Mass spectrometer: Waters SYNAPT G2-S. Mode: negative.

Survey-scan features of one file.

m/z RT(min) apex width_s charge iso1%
194.973 13.33 2.7e2 10 - -
407.189 13.33 2.2e2 7 - -
180.972 13.34 1.8e3 4 - -
332.921 13.34 1.1e3 5 - -
595.291 13.34 6.1e2 7 - -
171.957 13.34 3.3e2 5 - -
322.886 13.39 1.9e3 4 - -
232.891 13.39 1.3e3 4 - -
178.948 13.39 3.4e2 8 - -
146.961 13.41 1.3e3 9 - -
102.971 13.41 3.5e2 11 - -
955.453 13.42 9.5e2 8 1 48
500.225 13.42 6.7e2 9 - -
116.928 13.47 8.9e2 9 - -
541.029 13.47 7.8e2 9 - -
529.065 13.47 7.7e2 10 - -
525.035 13.47 7.0e2 10 1 54
294.884 13.47 3.1e2 11 - -
166.924 13.47 2.7e2 8 - -
258.991 13.49 7.4e2 10 - -
200.881 13.49 3.6e2 12 - -
200.994 13.51 1.5e3 7 - -
218.996 13.51 1.1e3 6 - -
320.035 13.51 7.7e2 7 - -
164.926 13.51 6.2e2 10 - -
199.006 13.51 5.9e2 6 - -
438.958 13.51 4.8e2 8 - -
121.029 13.51 4.6e2 7 - -
215.002 13.51 3.2e2 7 - -
351.055 13.51 2.7e2 6 - -
321.043 13.53 3.8e3 7 1 23
422.982 13.53 2.1e3 7 1 17
207.994 13.53 1.3e3 7 - -
401.000 13.53 1.2e3 7 1 34
337.039 13.53 8.5e2 8 - -
160.018 13.53 7.0e2 8 - -
204.980 13.53 6.6e2 5 - -
173.997 13.53 5.9e2 6 - -
484.954 13.53 3.7e2 5 - -
378.011 13.53 3.3e2 8 - -
205.978 13.53 3.3e2 8 - -
313.061 13.53 3.1e2 11 - -
219.845 13.53 2.6e2 7 - -
530.071 13.53 2.5e2 9 - -
165.999 13.53 2.3e2 10 - -
349.003 13.53 2.3e2 13 - -
213.976 13.54 5.6e2 7 - -
353.033 13.54 3.6e2 7 - -
200.984 13.54 2.9e2 10 - -
499.178 13.54 2.7e2 9 - -
160.842 13.57 6.0e2 5 - -
162.839 13.57 5.3e2 6 - -
210.893 13.57 3.1e2 7 - -
184.876 13.57 2.4e2 6 - -
411.977 13.59 1.4e3 19 - -
186.856 13.59 6.1e2 10 - -
208.897 13.59 3.1e2 7 - -
182.921 13.61 5.8e2 17 - -
276.896 13.61 4.2e2 13 - -
310.857 13.61 2.7e2 10 - -
320.886 13.62 1.2e3 16 - -
194.905 13.64 9.4e2 16 - -
240.910 13.64 4.1e2 19 - -
180.899 13.64 3.4e2 7 - -
144.943 13.64 2.4e2 3 - -
102.948 13.66 1.0e3 18 - -
466.817 13.66 2.6e2 7 - -
324.863 13.66 2.5e2 11 - -
334.860 13.66 2.4e2 5 - -
337.859 13.66 2.2e2 7 - -
190.928 13.67 2.3e3 12 - -
228.979 13.67 1.1e3 22 - -
180.923 13.67 6.2e2 16 - -
326.842 13.67 5.1e2 24 - -
408.816 13.67 3.7e2 7 - -
228.955 13.67 3.7e2 12 - -
412.981 13.67 2.4e2 21 - -
296.846 13.67 2.3e2 4 - -
171.957 13.67 2.3e2 16 - -
180.973 13.67 2.3e2 25 - -
146.938 13.69 1.5e3 17 - -
148.899 13.69 2.6e2 19 - -
336.858 13.71 1.0e3 14 - -
230.977 13.71 3.9e2 23 - -
218.868 13.71 3.5e2 6 - -
410.801 13.71 3.5e2 10 - -
282.852 13.71 3.2e2 32 - -
278.853 13.71 3.0e2 14 - -
338.860 13.71 2.8e2 12 - -
408.789 13.71 2.6e2 9 - -
239.903 13.71 2.4e2 25 - -
476.778 13.71 2.4e2 12 - -
340.836 13.73 7.6e2 12 1 22
262.857 13.73 4.5e2 14 - -
294.829 13.73 3.8e2 12 - -
344.815 13.73 2.5e2 19 - -
188.933 13.73 2.2e2 15 - -
150.915 13.75 7.7e2 14 - -
166.910 13.75 3.4e2 14 - -
152.894 13.77 3.7e3 22 1 5
342.815 13.77 1.6e3 13 - -
416.759 13.77 5.2e2 18 - -
346.791 13.77 3.8e2 9 - -
263.863 13.77 3.6e2 10 - -
562.687 13.77 2.7e2 14 - -
494.705 13.77 2.5e2 8 - -
340.820 13.77 2.3e2 10 - -
198.882 13.77 2.2e2 20 - -
196.884 13.79 2.4e3 26 - -
298.825 13.79 8.6e2 11 - -
150.899 13.79 3.2e2 13 - -
246.866 13.79 2.3e2 14 - -
264.871 13.81 4.8e2 25 - -
631.182 13.81 2.9e2 12 - -
194.889 13.81 2.5e2 7 - -
168.889 13.82 1.9e3 31 - -
348.771 13.82 6.7e2 15 - -
304.782 13.82 2.8e2 7 - -
193.896 13.84 3.2e2 5 - -
234.911 13.84 3.0e2 19 - -
193.885 13.84 2.4e2 11 - -
145.930 13.86 7.7e2 27 - -
332.798 13.86 5.9e2 24 - -
170.889 13.86 4.6e2 25 - -
272.823 13.86 3.9e2 7 - -
154.890 13.87 3.1e2 10 - -
272.827 13.89 4.5e2 13 - -
264.868 13.89 3.2e2 7 - -
400.786 13.89 2.3e2 14 - -
250.845 13.91 4.8e2 43 - -
248.899 13.91 4.4e2 16 - -
286.802 13.91 3.0e2 19 - -
400.732 13.91 3.0e2 17 - -
416.755 13.91 3.0e2 14 - -
170.886 13.91 2.8e2 8 - -
101.940 13.91 2.7e2 28 - -
246.851 13.91 2.5e2 18 - -
320.776 13.91 2.2e2 12 - -
270.828 13.94 2.3e3 35 - -
153.902 13.94 3.4e2 8 - -
235.926 13.94 2.8e2 28 - -
338.815 13.94 2.7e2 26 - -
197.892 13.95 5.2e2 13 - -
152.917 13.95 4.4e2 18 - -
338.818 13.95 3.4e2 12 - -
402.732 13.95 2.5e2 3 - -
243.845 13.97 2.8e2 16 - -
307.854 13.99 3.0e2 10 - -
133.930 13.99 2.3e2 30 - -
241.882 14.01 8.0e2 37 - -
245.859 14.01 5.5e2 72 - -
197.891 14.01 3.9e2 15 - -
393.768 14.02 3.9e2 19 - -
384.761 14.02 3.5e2 23 - -
390.778 14.04 4.3e2 17 - -
406.744 14.04 2.3e2 14 - -
370.793 14.04 2.2e2 7 - -
166.895 14.07 2.6e2 6 - -
274.822 14.07 2.2e2 7 - -
248.846 14.09 2.5e3 34 1 8
348.811 14.12 6.9e2 15 - -
272.831 14.12 3.1e2 9 - -
271.836 14.12 2.3e2 14 - -
346.813 14.14 1.8e3 40 - -
488.745 14.14 2.8e2 32 - -
151.886 14.15 3.4e2 9 - -
503.704 14.15 3.2e2 11 - -
167.882 14.15 2.8e2 32 - -
272.827 14.17 4.8e2 18 - -
348.817 14.17 3.3e2 4 - -
368.795 14.19 9.6e2 39 1 7
315.826 14.19 5.7e2 28 1 31
232.883 14.21 2.8e2 11 - -
332.795 14.26 2.5e2 10 - -
365.806 14.27 3.0e2 13 - -
249.831 14.27 2.8e2 20 - -
338.858 14.27 2.2e2 10 - -
369.785 14.30 2.8e2 14 - -
151.888 14.30 2.7e2 17 - -
245.843 14.30 2.6e2 21 - -
377.795 14.30 2.4e2 11 - -
466.762 14.32 4.6e2 20 - -
260.872 14.32 3.8e2 17 - -
347.801 14.32 3.0e2 7 - -
411.974 14.32 2.4e2 16 - -
488.741 14.34 2.3e2 12 - -
345.806 14.35 8.4e2 34 - -
374.807 14.37 2.9e2 11 - -
249.835 14.39 5.3e2 15 - -
322.842 14.41 3.1e2 7 - -
347.806 14.42 2.9e2 13 - -
487.741 14.42 2.4e2 5 - -
151.886 14.44 3.5e2 10 - -
136.923 14.49 3.1e2 6 - -
456.806 14.52 3.8e2 17 - -
287.831 14.57 5.3e2 44 - -
358.839 14.57 2.9e2 24 - -
250.850 14.57 2.3e2 14 - -
276.846 14.57 2.2e2 14 - -
472.778 14.59 3.8e2 14 - -
174.936 14.70 2.8e2 8 - -
245.842 14.74 2.7e2 21 - -
456.810 14.77 3.6e2 17 - -
116.928 14.89 3.1e2 7 - -
456.802 14.92 2.7e2 8 - -
